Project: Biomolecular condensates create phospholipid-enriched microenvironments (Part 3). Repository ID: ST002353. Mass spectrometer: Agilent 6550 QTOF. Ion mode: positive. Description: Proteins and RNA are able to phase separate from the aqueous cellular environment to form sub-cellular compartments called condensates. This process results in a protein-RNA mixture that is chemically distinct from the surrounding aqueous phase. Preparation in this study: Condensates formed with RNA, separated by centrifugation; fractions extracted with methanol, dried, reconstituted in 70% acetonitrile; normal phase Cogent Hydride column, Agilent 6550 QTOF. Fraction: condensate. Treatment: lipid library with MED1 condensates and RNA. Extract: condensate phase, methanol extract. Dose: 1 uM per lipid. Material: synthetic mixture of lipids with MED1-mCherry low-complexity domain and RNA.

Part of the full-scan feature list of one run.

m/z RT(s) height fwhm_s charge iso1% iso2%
369.253 125 8.8e3 25 - - -
218.102 126 3.2e4 18 - - -
257.210 126 1.3e4 26 - - -
346.010 127 2.3e4 43 - - -
273.176 128 1.4e4 23 - - -
166.096 128 1.2e4 5 - - -
515.398 128 1.0e4 20 - - -
414.286 128 9.7e3 30 - - -
810.559 128 8.0e3 7 - - -
402.320 128 6.9e3 5 - - -
359.316 129 1.8e4 32 - - -
729.592 129 1.7e4 25 - - -
287.126 129 1.3e4 13 - - -
202.107 129 1.2e4 16 - - -
732.547 129 1.1e4 12 - - -
227.128 129 9.2e3 23 - - -
417.961 129 7.0e3 14 - - -
646.474 130 2.4e4 13 1 36 -
209.161 130 2.2e4 9 - - -
288.215 130 9.5e3 6 - - -
269.976 130 7.8e3 10 - - -
600.468 131 1.3e4 27 - - -
678.479 131 9.9e3 11 - - -
220.169 132 4.2e4 37 - - -
227.199 132 2.4e4 20 - - -
176.091 132 1.8e4 18 - - -
191.090 132 1.3e4 9 - - -
587.455 132 1.0e4 21 - - -
156.954 132 8.1e3 5 - - -
193.122 132 7.5e3 12 - - -
399.342 132 7.4e3 9 - - -
371.075 132 7.1e3 5 - - -
230.140 132 7.0e3 6 - - -
718.531 133 1.9e4 15 1 37 -
468.476 133 8.7e3 16 - - -
230.117 133 7.9e3 9 - - -
229.186 133 7.4e3 7 - - -
329.235 133 6.9e3 9 - - -
496.507 133 6.8e3 14 - - -
158.082 134 2.0e4 25 - - -
224.164 134 1.8e4 33 - - -
461.363 134 1.8e4 23 2 46 -
281.200 134 1.2e4 18 - - -
329.271 134 1.1e4 16 - - -
701.560 134 8.8e3 13 - - -
331.282 135 1.3e4 28 - - -
111.053 135 1.2e4 12 - - -
35.058 135 1.0e4 13 - - -
64.015 135 8.2e3 15 - - -
323.294 135 8.0e3 9 - - -
440.444 135 6.9e3 17 - - -
298.197 136 7.4e3 17 - - -
100.075 136 7.0e3 15 - - -
411.384 136 6.6e3 7 - - -
559.425 137 1.1e4 22 - - -
190.107 137 8.4e3 9 - - -
791.592 138 3.1e4 19 - - -
313.983 138 1.6e4 12 - - -
704.522 139 2.5e4 13 1 41 -
580.442 139 1.7e4 30 - - -
318.228 139 6.5e3 8 - - -
384.381 139 6.4e3 10 - - -
524.538 139 6.4e3 7 - - -
374.377 140 1.3e4 13 - - -
550.628 140 1.1e4 6 - - -
174.076 140 1.0e4 12 - - -
631.482 140 8.8e3 21 - - -
268.014 140 8.5e3 15 - - -
447.349 140 8.5e3 10 - - -
399.345 140 7.1e3 11 - - -
358.332 141 1.7e4 8 - - -
877.663 141 1.6e4 22 - - -
644.494 141 1.3e4 31 - - -
745.583 141 1.2e4 19 - - -
245.101 141 6.6e3 6 - - -
234.186 142 2.4e4 11 - - -
344.317 142 2.2e4 6 - - -
122.096 142 2.2e4 52 - - -
538.444 142 1.6e4 7 - - -
280.142 142 8.9e3 11 - - -
318.315 143 3.4e4 13 - - -
277.267 143 1.9e4 9 - - -
346.346 143 1.9e4 15 - - -
540.536 143 1.3e4 4 - - -
346.309 143 1.2e4 10 - - -
348.290 143 1.1e4 9 - - -
240.148 143 9.8e3 12 - - -
362.305 143 8.5e3 5 - - -
402.409 143 8.0e3 7 - - -
530.224 144 3.2e4 18 1 29 -
531.488 144 1.8e4 7 - - -
512.504 144 1.7e4 5 - - -
543.145 144 1.5e4 16 - - -
508.544 144 1.2e4 4 - - -
316.295 144 1.2e4 6 - - -
376.341 144 1.1e4 23 - - -
545.504 144 1.1e4 5 - - -
537.138 144 1.0e4 14 - - -
547.518 144 9.6e3 6 - - -
533.502 144 9.4e3 5 - - -
302.280 144 9.3e3 8 - - -
388.393 145 4.3e4 7 1 35 -
503.457 145 2.8e4 6 - - -
208.134 145 2.8e4 19 - - -
452.482 145 2.7e4 5 - - -
568.457 145 2.4e4 6 - - -
519.487 145 2.2e4 7 1 44 -
517.473 145 2.0e4 7 - - -
480.513 145 1.8e4 6 - - -
260.236 145 1.6e4 10 - - -
488.177 145 1.6e4 15 - - -
505.472 145 1.4e4 6 - - -
288.266 145 1.4e4 12 - - -
507.148 145 1.3e4 15 - - -
334.274 145 1.3e4 8 - - -
690.499 145 8.5e3 10 - - -
738.527 146 4.3e4 8 1 42 -
326.378 146 4.2e4 5 - - -
424.451 146 3.3e4 5 - - -
575.194 146 2.5e4 8 - - -
540.428 146 2.0e4 6 - - -
318.279 146 1.8e4 9 - - -
198.149 146 1.7e4 21 - - -
320.258 146 1.5e4 8 - - -
723.514 146 1.5e4 10 - - -
752.541 146 1.4e4 6 - - -
735.517 146 1.3e4 6 - - -
223.119 146 1.3e4 13 - - -
198.043 146 1.3e4 5 - - -
547.473 146 1.2e4 6 - - -
292.266 146 1.1e4 9 - - -
206.154 146 1.1e4 8 - - -
306.278 146 1.0e4 8 - - -
334.309 146 7.8e3 6 - - -
204.088 146 7.3e3 9 - - -
259.161 146 7.1e3 6 - - -
740.542 147 4.3e4 8 1 39 -
313.273 147 4.0e4 53 - - -
589.519 147 3.9e4 14 1 44 29
749.533 147 3.4e4 12 1 48 -
747.517 147 2.7e4 10 1 50 -
483.377 147 2.6e4 14 2 45 -
298.346 147 2.1e4 4 - - -
304.263 147 2.0e4 8 - - -
721.503 147 2.0e4 9 1 67 -
419.256 147 2.0e4 10 - - -
306.242 147 1.9e4 8 - - -
778.559 147 1.8e4 8 1 50 -
264.234 147 1.5e4 8 - - -
797.531 147 1.2e4 8 - - -
246.214 147 1.2e4 4 - - -
182.066 147 1.1e4 4 - - -
305.269 147 1.1e4 24 - - -
736.517 147 1.0e4 6 - - -
232.205 147 1.0e4 9 - - -
245.138 147 9.9e3 21 - - -
280.263 147 9.2e3 6 - - -
274.252 147 8.7e3 6 - - -
298.248 147 7.7e3 7 - - -
292.226 148 4.2e4 7 - - -
134.081 148 3.5e4 15 - - -
290.249 148 2.6e4 6 - - -
298.310 148 2.3e4 5 - - -
236.201 148 2.1e4 7 - - -
278.250 148 1.3e4 8 - - -
761.534 148 1.2e4 6 - - -
326.342 148 1.2e4 4 - - -
439.380 148 1.2e4 6 - - -
342.223 148 1.1e4 5 - - -
432.279 148 1.0e4 7 - - -
180.086 148 8.8e3 6 - - -
218.106 148 7.7e3 8 - - -
270.279 149 2.5e4 4 - - -
276.231 149 2.4e4 7 - - -
250.216 149 1.8e4 7 - - -
222.186 149 1.6e4 7 - - -
573.303 149 1.5e4 9 - - -
468.441 149 1.4e4 4 - - -
282.278 149 1.3e4 8 - - -
224.129 149 1.3e4 41 - - -
168.999 149 1.2e4 5 - - -
298.277 149 9.8e3 37 - - -
270.216 149 9.3e3 22 - - -
762.547 149 9.1e3 5 - - -
514.192 149 7.4e3 7 - - -
556.296 150 2.5e4 14 - - -
263.235 150 1.7e4 6 - - -
440.407 150 1.2e4 4 - - -
308.186 150 1.0e4 11 - - -
327.205 150 8.5e3 5 - - -
256.263 151 3.9e4 5 - - -
316.320 151 3.7e4 4 - - -
262.214 151 3.4e4 5 - - -
228.232 151 3.1e4 4 - - -
163.075 151 2.9e4 5 - - -
264.195 151 2.9e4 7 - - -
380.015 151 2.6e4 4 - - -
195.185 151 2.6e4 4 - - -
178.159 151 2.6e4 5 - - -
949.722 151 2.4e4 15 - - -
209.199 151 2.1e4 4 - - -
194.154 151 2.0e4 6 - - -
263.215 151 1.6e4 5 - - -
446.072 151 1.6e4 16 - - -
233.190 151 1.5e4 19 - - -
220.140 151 1.1e4 5 - - -
181.169 152 2.3e4 4 - - -
248.201 152 2.2e4 6 - - -
250.180 152 2.0e4 9 - - -
222.148 152 1.9e4 40 - - -
238.179 152 1.8e4 7 - - -
137.096 152 1.8e4 4 - - -
166.122 152 1.7e4 4 - - -
97.065 152 1.4e4 9 - - -
214.180 153 3.9e4 5 - - -
236.164 153 2.7e4 46 - - -
267.184 153 2.0e4 18 - - -
684.396 153 1.5e4 10 - - -
313.237 153 1.3e4 6 - - -
835.619 153 1.3e4 11 - - -
274.274 154 3.7e4 4 - - -
196.134 154 1.8e4 20 - - -
153.091 154 1.7e4 6 - - -
195.136 154 1.5e4 10 - - -
220.169 156 4.2e4 7 - - -
123.080 156 3.6e4 5 - - -
317.057 156 3.1e4 43 - - -
158.095 156 3.0e4 4 - - -
675.467 157 3.1e4 53 - - -
934.641 157 1.7e4 49 - - -
312.201 158 3.2e4 18 - - -
548.896 159 4.4e4 6 - - -
920.684 159 4.3e4 13 - - -
504.870 159 4.3e4 13 2 66 -
557.410 159 4.1e4 7 - - -
535.397 159 3.9e4 6 - - -
788.607 159 3.7e4 20 - - -
876.658 159 3.6e4 27 - - -
579.423 159 2.7e4 7 - - -
283.226 160 2.5e4 19 - - -
277.252 161 2.1e4 15 - - -
291.264 162 2.7e4 26 - - -
225.149 163 4.3e4 18 - - -
241.180 163 2.7e4 39 - - -
279.160 163 2.4e4 14 - - -
149.023 164 3.7e4 27 - - -
227.201 164 2.3e4 15 - - -
213.185 164 2.2e4 14 - - -
274.166 164 2.2e4 10 - - -
223.206 165 3.9e4 18 - - -
209.154 165 2.8e4 29 - - -
263.234 165 2.4e4 15 - - -
213.150 166 2.4e4 14 - - -
646.474 166 2.2e4 9 - - -
271.191 166 2.1e4 15 - - -
236.165 166 2.0e4 13 - - -
129.066 167 3.4e4 18 - - -
227.166 167 2.4e4 30 - - -
993.749 168 2.4e4 11 - - -
134.081 169 2.1e4 12 - - -
143.082 170 3.2e4 17 - - -
208.170 171 2.1e4 12 - - -
833.640 171 2.0e4 9 - - -
190.092 171 2.0e4 6 - - -
260.167 172 4.4e4 20 - - -
253.167 172 4.0e4 9 - - -
218.104 172 3.7e4 13 - - -
219.175 172 2.6e4 17 - - -
247.093 174 4.3e4 21 - - -
832.634 174 3.9e4 37 - - -
718.535 175 2.6e4 22 - - -
415.217 178 3.9e4 46 - - -
269.257 178 2.1e4 19 - - -
269.222 178 2.0e4 9 - - -
262.139 178 1.9e4 8 - - -
213.160 178 1.8e4 5 - - -
353.238 179 2.4e4 48 - - -
291.273 179 2.3e4 19 - - -
321.322 179 2.2e4 42 - - -
241.226 179 2.2e4 21 - - -
279.169 179 2.0e4 12 - - -
704.520 180 3.5e4 28 - - -
292.200 180 3.4e4 21 - - -
149.033 180 2.7e4 21 - - -
238.154 180 2.6e4 21 - - -
307.212 180 2.2e4 19 - - -
213.195 180 2.2e4 19 - - -
263.244 180 2.0e4 16 - - -
227.176 180 1.9e4 7 - - -
338.352 180 1.9e4 8 - - -
378.176 180 1.9e4 7 - - -
255.242 180 1.8e4 10 - - -
209.166 181 2.5e4 21 - - -
351.232 181 2.5e4 51 - - -
227.211 181 2.2e4 19 - - -
292.124 182 4.3e4 21 - - -
237.231 182 2.8e4 21 - - -
255.204 182 2.1e4 17 - - -
354.241 183 1.8e4 7 - - -
278.204 187 3.2e4 21 - - -
223.216 188 3.7e4 21 - - -
129.075 189 3.6e4 21 - - -
170.127 189 3.4e4 21 - - -
208.180 189 2.1e4 18 - - -
236.106 189 1.8e4 21 - - -
219.184 190 2.7e4 21 - - -
89.072 191 2.6e4 124 - - -
177.097 192 2.2e4 15 - - -
901.238 193 1.9e4 28 - - -
331.063 193 1.9e4 21 - - -
1036.771 196 2.5e4 23 - - -
190.100 197 2.2e4 21 - - -
238.146 200 2.2e4 22 - - -
208.171 201 2.1e4 66 - - -
291.265 201 1.9e4 24 - - -
748.544 202 2.1e4 14 - - -
268.107 202 3.6e4 16 - - -
177.090 202 1.9e4 14 - - -
241.218 202 1.9e4 9 - - -
744.555 206 3.1e4 58 - - -
292.191 209 2.3e4 111 - - -
112.062 210 3.8e4 16 - - -
237.222 211 2.6e4 209 - - -
716.524 212 4.2e4 66 1 45 -
718.537 214 1.9e4 15 - - -
920.688 219 4.1e4 27 1 52 -
690.508 219 3.4e4 77 - - -
190.091 225 2.7e4 121 - - -
236.097 225 1.9e4 30 - - -
291.264 229 1.8e4 6 - - -
127.015 230 2.4e4 10 - - -
122.097 238 2.2e4 53 - - -
247.128 240 2.7e4 12 - - -
505.391 240 2.1e4 12 - - -
149.023 243 1.9e4 22 - - -
209.157 244 2.1e4 46 - - -
291.263 244 1.9e4 8 - - -
129.066 248 4.2e4 296 - - -
964.715 250 3.6e4 30 - - -
965.718 253 2.1e4 11 - - -
236.096 253 2.0e4 25 - - -
774.590 254 2.1e4 31 - - -
246.134 258 2.2e4 4 - - -
931.194 261 2.1e4 38 - - -
353.233 261 1.8e4 17 - - -
236.096 263 2.0e4 8 - - -
922.668 264 3.2e4 44 - - -
428.249 269 2.3e4 16 - - -
277.143 276 3.6e4 17 - - -
527.404 276 3.3e4 32 - - -
349.184 276 2.4e4 15 - - -
236.096 282 2.0e4 30 - - -
149.023 285 1.8e4 7 - - -
122.096 290 2.2e4 22 - - -
774.590 290 2.0e4 16 - - -
1008.741 295 3.2e4 30 - - -
254.175 295 2.0e4 8 - - -
291.263 298 1.8e4 17 - - -
89.070 309 1.8e4 10 - - -
966.694 311 2.7e4 31 - - -
472.275 318 3.4e4 21 - - -
368.255 321 1.8e4 7 - - -
730.538 322 1.9e4 7 - - -
718.537 323 4.4e4 24 1 40 -
704.523 325 2.1e4 10 - - -
982.598 328 2.2e4 13 - - -
219.175 330 3.8e4 150 - - -
1052.767 330 3.8e4 22 1 59 -
535.401 331 3.2e4 17 2 61 -
376.172 331 2.1e4 8 - - -
514.378 343 1.9e4 7 - - -
1010.720 345 2.4e4 22 - - -
1096.793 356 4.3e4 14 1 61 -
139.050 361 2.0e4 6 - - -
208.170 365 2.9e4 187 - - -
536.391 368 2.5e4 17 - - -
1054.746 369 1.8e4 9 - - -
1140.819 380 3.4e4 11 1 66 -
130.159 380 1.9e4 8 - - -
429.369 382 3.3e4 9 - - -
210.080 385 2.1e4 4 - - -
139.050 386 2.2e4 9 - - -
300.290 390 2.4e4 9 - - -
331.054 390 1.8e4 12 - - -
282.207 391 1.9e4 15 - - -
558.404 393 2.9e4 17 - - -
921.243 398 3.1e4 24 - - -
1184.844 400 2.8e4 9 - - -
272.259 403 3.0e4 9 - - -
275.175 404 2.1e4 44 - - -
302.197 406 1.9e4 10 - - -
1256.902 411 3.9e4 12 1 68 -
580.417 413 2.9e4 14 - - -
173.092 417 2.1e4 49 - - -
296.107 419 3.9e4 294 - - -
249.108 422 3.3e4 40 - - -
1300.928 428 2.6e4 8 - - -
901.237 431 3.4e4 25 - - -
609.146 432 4.0e4 19 - - -
602.430 433 2.5e4 12 - - -
